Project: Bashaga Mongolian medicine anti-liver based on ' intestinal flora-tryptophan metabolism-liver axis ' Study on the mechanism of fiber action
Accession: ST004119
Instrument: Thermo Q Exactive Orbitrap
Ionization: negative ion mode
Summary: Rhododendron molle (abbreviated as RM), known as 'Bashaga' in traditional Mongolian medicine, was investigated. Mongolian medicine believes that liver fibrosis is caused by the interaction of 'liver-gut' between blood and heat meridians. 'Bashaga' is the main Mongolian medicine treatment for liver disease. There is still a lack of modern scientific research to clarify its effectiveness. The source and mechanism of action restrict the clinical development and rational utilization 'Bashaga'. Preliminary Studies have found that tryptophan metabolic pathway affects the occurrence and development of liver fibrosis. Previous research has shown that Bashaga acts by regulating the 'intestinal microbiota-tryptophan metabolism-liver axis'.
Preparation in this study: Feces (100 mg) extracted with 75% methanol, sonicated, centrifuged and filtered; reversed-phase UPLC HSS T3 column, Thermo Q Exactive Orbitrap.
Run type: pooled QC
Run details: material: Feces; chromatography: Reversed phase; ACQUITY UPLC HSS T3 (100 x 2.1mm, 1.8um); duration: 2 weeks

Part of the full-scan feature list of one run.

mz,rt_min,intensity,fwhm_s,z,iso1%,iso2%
321.147,3.19,1.6e5,8,-,-,-
179.071,3.19,1.5e5,8,-,-,-
233.139,3.19,1.4e5,9,-,-,-
223.061,3.19,1.2e5,15,-,-,-
334.178,3.19,1.2e5,13,-,-,-
243.899,3.19,1.1e5,13,-,-,-
294.099,3.19,1.1e5,15,-,-,-
411.204,3.19,8.9e4,8,-,-,-
252.088,3.19,8.6e4,27,-,-,-
361.187,3.19,7.0e4,9,-,-,-
379.234,3.19,6.4e4,13,-,-,-
573.292,3.19,6.0e4,10,-,-,-
343.049,3.23,5.8e5,6,-,-,-
133.065,3.23,5.3e5,8,-,-,-
265.106,3.23,4.7e5,6,-,-,-
427.234,3.23,4.5e5,17,1,29,-
295.122,3.23,3.8e5,8,-,-,-
377.218,3.23,3.5e5,23,-,-,-
241.072,3.23,3.0e5,13,-,-,-
323.081,3.23,2.9e5,8,-,-,-
329.070,3.23,2.8e5,13,-,-,-
135.044,3.23,2.0e5,10,-,-,-
291.182,3.23,1.7e5,13,-,-,-
319.130,3.23,1.5e5,13,-,-,-
247.119,3.23,1.5e5,8,-,-,-
303.607,3.23,1.3e5,17,-,-,-
439.164,3.23,1.2e5,17,-,-,-
419.099,3.23,7.5e4,13,-,-,-
575.320,3.26,5.7e5,8,-,-,-
331.176,3.26,4.9e5,13,-,-,-
253.108,3.26,4.2e5,10,-,-,-
631.242,3.26,3.3e5,10,-,-,-
473.323,3.26,3.1e5,8,-,-,-
424.219,3.26,2.5e5,17,-,-,-
283.086,3.26,2.3e5,21,-,-,-
461.149,3.26,2.0e5,23,-,-,-
317.161,3.26,1.9e5,15,-,-,-
423.076,3.26,1.8e5,10,-,-,-
353.198,3.26,1.8e5,10,-,-,-
435.260,3.26,1.8e5,32,-,-,-
419.229,3.26,1.5e5,21,-,-,-
505.265,3.26,1.4e5,8,-,-,-
464.277,3.26,1.2e5,10,-,-,-
313.130,3.26,1.1e5,21,-,-,-
449.146,3.26,1.1e5,10,-,-,-
453.216,3.26,9.1e4,19,-,-,-
347.171,3.26,8.5e4,30,-,-,-
369.192,3.26,8.0e4,13,-,-,-
234.057,3.26,7.6e4,21,-,-,-
333.192,3.30,3.8e5,13,-,-,-
591.283,3.30,3.3e5,10,-,-,-
196.007,3.30,2.1e5,23,-,-,-
665.283,3.30,1.9e5,25,-,-,-
614.271,3.30,1.3e5,6,-,-,-
261.171,3.30,1.1e5,13,-,-,-
826.557,3.33,5.9e5,6,-,-,-
181.086,3.33,5.5e5,6,-,-,-
479.149,3.33,5.4e5,8,-,-,-
176.034,3.33,5.4e5,10,-,-,-
319.213,3.33,5.1e5,15,-,-,-
231.124,3.33,5.0e5,25,-,-,-
275.150,3.33,3.9e5,10,-,-,-
237.080,3.33,3.7e5,23,-,-,-
349.133,3.33,3.5e5,32,-,-,-
456.282,3.33,3.0e5,13,-,-,-
253.071,3.33,2.6e5,13,-,-,-
254.103,3.33,2.6e5,17,-,-,-
239.092,3.33,2.4e5,8,-,-,-
276.086,3.33,2.4e5,10,-,-,-
393.286,3.33,2.3e5,15,-,-,-
498.256,3.33,2.2e5,6,-,-,-
175.097,3.33,2.1e5,17,-,-,-
181.013,3.33,1.9e5,13,-,-,-
303.181,3.33,1.8e5,29,-,-,-
420.214,3.33,1.7e5,11,-,-,-
151.039,3.33,1.7e5,15,-,-,-
429.195,3.33,1.6e5,34,-,-,-
468.247,3.33,1.4e5,19,-,-,-
252.034,3.33,1.3e5,15,-,-,-
301.072,3.37,3.7e5,17,-,-,-
401.090,3.40,5.0e5,10,-,-,-
348.166,3.40,2.6e5,10,-,-,-
211.097,3.40,2.6e5,17,-,-,-
447.130,3.40,2.5e5,15,-,-,-
423.297,3.40,2.3e5,13,-,-,-
371.128,3.44,5.6e5,8,-,-,-
591.319,3.44,5.3e5,8,-,-,-
289.075,3.44,5.2e5,15,-,-,-
471.242,3.44,5.1e5,15,-,-,-
203.128,3.44,4.2e5,21,-,-,-
419.211,3.44,4.1e5,15,-,-,-
405.120,3.44,3.4e5,10,-,-,-
417.120,3.44,2.5e5,8,-,-,-
453.297,3.44,2.4e5,8,-,-,-
407.265,3.44,2.0e5,23,-,-,-
448.282,3.44,1.9e5,8,-,-,-
579.151,3.44,1.8e5,13,-,-,-
543.318,3.44,1.8e5,27,-,-,-
323.148,3.44,1.8e5,8,-,-,-
401.127,3.44,1.3e5,23,-,-,-
422.204,3.44,1.2e5,10,-,-,-
507.280,3.44,1.2e5,25,-,-,-
631.278,3.44,9.2e4,13,-,-,-
450.297,3.47,5.9e5,10,-,-,-
317.107,3.47,5.1e5,15,-,-,-
353.128,3.47,3.1e5,13,-,-,-
263.096,3.47,3.1e5,15,-,-,-
268.065,3.47,3.0e5,8,-,-,-
347.208,3.47,2.5e5,19,-,-,-
530.254,3.47,2.2e5,15,-,-,-
437.302,3.47,2.1e5,13,-,-,-
171.102,3.47,1.9e5,17,-,-,-
215.128,3.47,1.8e5,8,-,-,-
417.213,3.47,1.7e5,25,-,-,-
511.291,3.47,1.7e5,25,-,-,-
494.288,3.47,1.7e5,10,-,-,-
217.144,3.47,1.4e5,8,-,-,-
541.301,3.47,1.1e5,8,-,-,-
251.129,3.47,1.1e5,15,-,-,-
265.075,3.51,5.5e5,13,-,-,-
248.093,3.51,5.4e5,8,-,-,-
283.119,3.51,5.2e5,13,-,-,-
247.155,3.51,4.0e5,17,-,-,-
224.092,3.51,3.9e5,10,-,-,-
229.108,3.51,3.7e5,10,-,-,-
431.174,3.51,3.3e5,23,1,26,-
335.117,3.51,3.2e5,23,-,-,-
188.035,3.51,3.2e5,13,-,-,-
311.150,3.51,2.6e5,26,-,-,-
255.124,3.51,2.5e5,17,-,-,-
513.307,3.51,2.4e5,10,-,-,-
381.159,3.51,2.4e5,19,-,-,-
439.270,3.51,2.4e5,28,-,-,-
249.080,3.51,2.4e5,15,-,-,-
523.291,3.51,2.1e5,26,-,-,-
267.091,3.51,2.1e5,8,-,-,-
417.250,3.51,1.9e5,15,-,-,-
447.169,3.51,1.9e5,23,-,-,-
445.190,3.51,1.8e5,15,-,-,-
399.202,3.51,1.8e5,21,-,-,-
589.303,3.51,1.8e5,8,-,-,-
433.244,3.51,1.7e5,28,-,-,-
410.240,3.51,1.6e5,11,-,-,-
391.141,3.51,1.6e5,10,-,-,-
603.321,3.51,1.6e5,34,-,-,-
499.201,3.51,1.6e5,11,-,-,-
315.145,3.51,1.5e5,49,-,-,-
421.281,3.51,1.4e5,25,-,-,-
617.299,3.51,1.4e5,23,-,-,-
471.170,3.51,1.4e5,23,-,-,-
261.080,3.51,1.3e5,13,-,-,-
483.260,3.51,1.2e5,15,-,-,-
351.112,3.54,6.2e5,8,-,-,-
529.339,3.54,6.1e5,27,1,35,-
127.075,3.54,5.9e5,11,-,-,-
383.208,3.54,5.2e5,23,-,-,-
421.154,3.54,5.2e5,19,-,-,-
357.192,3.54,5.0e5,23,-,-,-
313.166,3.54,4.5e5,47,-,-,-
337.133,3.54,4.3e5,13,-,-,-
405.250,3.54,3.8e5,19,-,-,-
429.159,3.54,3.6e5,21,-,-,-
495.296,3.54,3.4e5,30,1,31,-
539.323,3.54,3.3e5,32,-,-,-
433.190,3.54,3.2e5,19,-,-,-
449.185,3.54,3.0e5,13,-,-,-
355.176,3.54,2.9e5,32,-,-,-
297.134,3.54,2.9e5,21,-,-,-
373.187,3.54,2.9e5,26,-,-,-
437.254,3.54,2.9e5,28,-,-,-
653.338,3.54,2.8e5,8,-,-,-
135.970,3.54,2.7e5,68,-,-,-
375.203,3.54,2.6e5,36,-,-,-
425.185,3.54,2.6e5,17,-,-,-
197.081,3.54,2.5e5,8,-,-,-
454.266,3.54,2.3e5,28,-,-,-
333.138,3.54,2.3e5,13,-,-,-
295.119,3.54,2.3e5,17,-,-,-
406.208,3.54,2.2e5,23,-,-,-
403.142,3.54,2.2e5,19,-,-,-
413.164,3.54,2.1e5,45,-,-,-
437.221,3.54,2.1e5,23,-,-,-
327.145,3.54,2.0e5,21,-,-,-
345.192,3.54,2.0e5,23,-,-,-
135.044,3.54,1.8e5,15,-,-,-
603.283,3.54,1.8e5,13,-,-,-
401.164,3.54,1.8e5,21,-,-,-
425.218,3.54,1.7e5,51,-,-,-
473.185,3.54,1.7e5,23,-,-,-
397.187,3.54,1.7e5,23,-,-,-
501.217,3.54,1.6e5,38,-,-,-
417.195,3.54,1.6e5,43,-,-,-
465.180,3.54,1.6e5,21,-,-,-
503.232,3.54,1.6e5,30,-,-,-
601.305,3.54,1.5e5,17,-,-,-
341.160,3.54,1.5e5,30,-,-,-
455.175,3.54,1.4e5,36,-,-,-
555.263,3.54,1.3e5,36,-,-,-
353.161,3.54,1.3e5,19,-,-,-
489.180,3.54,1.3e5,15,-,-,-
399.148,3.54,1.2e5,8,-,-,-
557.242,3.54,1.0e5,15,-,-,-
357.098,3.58,5.9e5,9,-,-,-
359.114,3.58,5.5e5,15,-,-,-
315.181,3.58,5.1e5,26,-,-,-
497.312,3.58,4.8e5,23,1,29,-
401.218,3.58,4.0e5,38,-,-,-
297.171,3.58,4.0e5,28,-,-,-
235.101,3.58,3.3e5,9,-,-,-
551.323,3.58,3.3e5,19,-,-,-
279.091,3.58,3.3e5,15,-,-,-
261.113,3.58,2.6e5,15,-,-,-
343.176,3.58,2.4e5,15,-,-,-
430.281,3.58,2.3e5,9,-,-,-
289.112,3.58,2.2e5,17,-,-,-
571.219,3.58,2.0e5,8,-,-,-
419.185,3.58,1.9e5,19,-,-,-
541.338,3.58,1.9e5,28,-,-,-
451.201,3.58,1.6e5,28,-,-,-
559.258,3.58,1.5e5,11,-,-,-
555.317,3.58,1.4e5,26,-,-,-
573.273,3.58,1.4e5,21,-,-,-
493.281,3.58,1.4e5,47,-,-,-
435.239,3.58,1.3e5,45,-,-,-
385.223,3.61,5.3e5,39,-,-,-
365.233,3.61,4.2e5,15,-,-,-
525.307,3.61,3.5e5,32,-,-,-
393.065,3.61,3.3e5,9,-,-,-
433.151,3.61,3.2e5,11,-,-,-
293.106,3.61,3.1e5,15,-,-,-
425.303,3.61,2.8e5,9,-,-,-
411.106,3.61,2.5e5,9,-,-,-
483.206,3.61,1.8e5,34,-,-,-
259.155,3.61,1.7e5,13,-,-,-
452.250,3.61,1.6e5,19,-,-,-
263.129,3.61,1.6e5,19,-,-,-
557.279,3.61,1.4e5,23,-,-,-
369.192,3.61,1.4e5,28,-,-,-
555.353,3.61,1.3e5,30,-,-,-
373.131,3.61,1.2e5,23,-,-,-
367.176,3.61,1.0e5,30,-,-,-
378.120,3.65,6.3e5,11,-,-,-
419.135,3.65,5.5e5,13,-,-,-
319.166,3.65,5.2e5,6,-,-,-
299.186,3.65,5.2e5,41,-,-,-
381.229,3.65,5.1e5,15,-,-,-
514.284,3.65,4.5e5,9,-,-,-
279.124,3.65,4.4e5,15,-,-,-
269.140,3.65,4.3e5,34,-,-,-
472.245,3.65,4.1e5,9,-,-,-
337.166,3.65,3.8e5,17,-,-,-
489.270,3.65,3.4e5,15,-,-,-
601.230,3.65,3.3e5,9,-,-,-
500.298,3.65,2.8e5,13,-,-,-
408.224,3.65,2.4e5,21,-,-,-
575.287,3.65,2.3e5,15,-,-,-
507.296,3.65,2.2e5,34,-,-,-
651.292,3.65,2.2e5,17,-,-,-
483.237,3.65,2.1e5,11,-,-,-
276.190,3.65,2.1e5,6,-,-,-
445.328,3.65,2.1e5,9,-,-,-
499.328,3.65,2.1e5,24,-,-,-
569.334,3.65,1.8e5,13,-,-,-
253.144,3.65,1.8e5,24,-,-,-
881.397,3.65,1.6e5,15,1,59,-
259.182,3.65,1.6e5,13,-,-,-
413.218,3.65,1.3e5,13,-,-,-
355.249,3.65,1.1e5,11,-,-,-
371.172,3.65,8.5e4,13,-,-,-
512.269,3.68,5.8e5,11,1,42,-
345.135,3.68,5.1e5,13,-,-,-
235.064,3.68,3.9e5,11,-,-,-
395.208,3.68,2.6e5,21,-,-,-
445.226,3.68,2.2e5,11,-,-,-
615.245,3.68,2.0e5,9,-,-,-
327.181,3.68,1.9e5,36,-,-,-
257.176,3.68,1.8e5,21,-,-,-
438.271,3.68,1.7e5,26,-,-,-
407.208,3.68,1.6e5,43,-,-,-
225.076,3.68,1.4e5,19,-,-,-
527.268,3.68,1.3e5,45,-,-,-
544.313,3.68,1.0e5,36,-,-,-
535.291,3.68,9.5e4,24,-,-,-
481.317,3.72,6.0e5,28,1,34,-
355.122,3.72,5.9e5,11,-,-,-
513.344,3.72,5.3e5,26,-,-,-
424.279,3.72,4.8e5,23,-,-,-
409.223,3.72,4.3e5,28,-,-,-
515.312,3.72,4.1e5,15,1,42,-
391.271,3.72,4.1e5,26,-,-,-
581.166,3.72,3.2e5,15,-,-,-
431.229,3.72,2.7e5,26,-,-,-
343.119,3.72,2.6e5,15,-,-,-
482.261,3.72,2.6e5,13,-,-,-
423.297,3.72,2.1e5,11,-,-,-
419.081,3.72,2.1e5,11,-,-,-
277.108,3.72,1.8e5,22,-,-,-
450.235,3.72,1.8e5,24,-,-,-
197.118,3.72,1.8e5,9,-,-,-
599.214,3.72,1.6e5,9,-,-,-
480.305,3.72,1.5e5,45,-,-,-
505.281,3.72,1.1e5,39,-,-,-
428.211,3.72,1.0e5,13,-,-,-
567.317,3.72,8.3e4,23,-,-,-
485.221,3.75,5.7e5,13,1,24,-
430.227,3.75,4.4e5,17,-,-,-
377.124,3.75,4.4e5,13,-,-,-
633.293,3.75,4.4e5,11,1,32,-
537.344,3.75,4.0e5,24,1,33,-
605.299,3.75,1.8e5,13,-,-,-
537.308,3.75,1.7e5,28,-,-,-
457.190,3.75,1.5e5,30,-,-,-
463.291,3.75,1.5e5,15,-,-,-
379.142,3.75,1.2e5,59,-,-,-
569.369,3.75,9.4e4,43,-,-,-
524.331,3.75,9.2e4,22,-,-,-
375.276,3.79,6.0e5,17,1,21,-
443.313,3.79,5.2e5,6,-,-,-
267.160,3.79,5.0e5,21,-,-,-
509.312,3.79,4.2e5,41,1,40,-
344.150,3.79,3.1e5,9,-,-,-
145.086,3.79,2.2e5,9,-,-,-
569.279,3.79,2.2e5,13,-,-,-
429.252,3.79,2.2e5,9,-,-,-
407.300,3.79,2.1e5,17,-,-,-
549.307,3.79,1.7e5,24,-,-,-
419.265,3.79,1.6e5,28,-,-,-
323.125,3.79,1.4e5,15,-,-,-
459.206,3.79,1.3e5,11,-,-,-
325.166,3.79,1.2e5,32,-,-,-
331.213,3.79,1.2e5,17,-,-,-
553.374,3.79,7.8e4,26,-,-,-
341.197,3.83,5.8e5,47,-,-,-
139.112,3.83,5.7e5,11,-,-,-
353.233,3.83,5.3e5,13,-,-,-
351.084,3.83,5.2e5,11,-,-,-
255.160,3.83,4.1e5,13,-,-,-
134.864,3.83,3.9e5,30,-,-,-
363.239,3.83,3.6e5,13,-,-,-
267.124,3.83,2.8e5,30,-,-,-
309.134,3.83,2.3e5,21,-,-,-
436.256,3.83,2.1e5,28,-,-,-
525.344,3.83,2.1e5,28,-,-,-
541.247,3.83,1.9e5,17,-,-,-
567.353,3.83,1.7e5,39,-,-,-
545.279,3.83,1.5e5,22,-,-,-
238.108,3.83,1.5e5,17,-,-,-
301.627,3.83,1.5e5,34,-,-,-
484.255,3.83,1.4e5,11,-,-,-
467.210,3.83,1.3e5,13,-,-,-
373.223,3.83,1.3e5,22,-,-,-
423.203,3.83,1.2e5,32,-,-,-
478.291,3.83,1.1e5,30,-,-,-
355.213,3.83,1.0e5,65,-,-,-
542.296,3.83,9.8e4,19,-,-,-
411.148,3.83,9.2e4,19,-,-,-
519.296,3.83,9.2e4,41,-,-,-
397.259,3.83,8.9e4,24,-,-,-
377.281,3.86,6.2e5,9,-,-,-
257.082,3.86,5.9e5,9,-,-,-
479.301,3.86,5.3e5,39,-,-,-
424.291,3.86,5.3e5,9,-,-,-
283.061,3.86,5.2e5,9,-,-,-
269.176,3.86,5.0e5,11,-,-,-
607.314,3.86,4.5e5,11,-,-,-
401.255,3.86,4.5e5,13,-,-,-
413.257,3.86,4.1e5,9,-,-,-
295.155,3.86,3.7e5,13,-,-,-
369.228,3.86,3.4e5,58,-,-,-
411.206,3.86,3.1e5,11,-,-,-
379.249,3.86,3.1e5,24,-,-,-
325.202,3.86,2.9e5,32,-,-,-
316.135,3.86,2.7e5,17,2,35,-
551.269,3.86,2.7e5,11,-,-,-
183.102,3.86,2.6e5,11,-,-,-
583.294,3.86,1.9e5,19,-,-,-
407.244,3.86,1.7e5,15,-,-,-
419.313,3.86,1.3e5,13,-,-,-
405.286,3.86,1.3e5,13,-,-,-
558.310,3.86,1.1e5,9,-,-,-
547.293,3.86,1.1e5,15,-,-,-
539.359,3.86,1.1e5,47,-,-,-
309.171,3.86,1.1e5,24,-,-,-
371.207,3.86,1.1e5,73,-,-,-
417.228,3.86,1.0e5,15,-,-,-
877.366,3.90,3.6e5,11,1,70,-
521.312,3.90,2.4e5,54,1,38,-
585.235,3.90,2.3e5,19,-,-,-
940.362,3.90,2.2e5,15,-,-,-
249.113,3.90,1.9e5,11,-,-,-
299.129,3.90,1.8e5,19,-,-,-
136.862,3.90,1.6e5,47,-,-,-
480.245,3.90,1.2e5,17,-,-,-
476.311,3.90,9.6e4,9,-,-,-
410.240,3.90,9.2e4,11,-,-,-
193.086,3.93,6.0e5,9,-,-,-
569.315,3.93,3.6e5,11,-,-,-
239.092,3.93,2.4e5,13,-,-,-
399.185,3.93,2.2e5,6,-,-,-
643.240,3.93,1.9e5,13,-,-,-
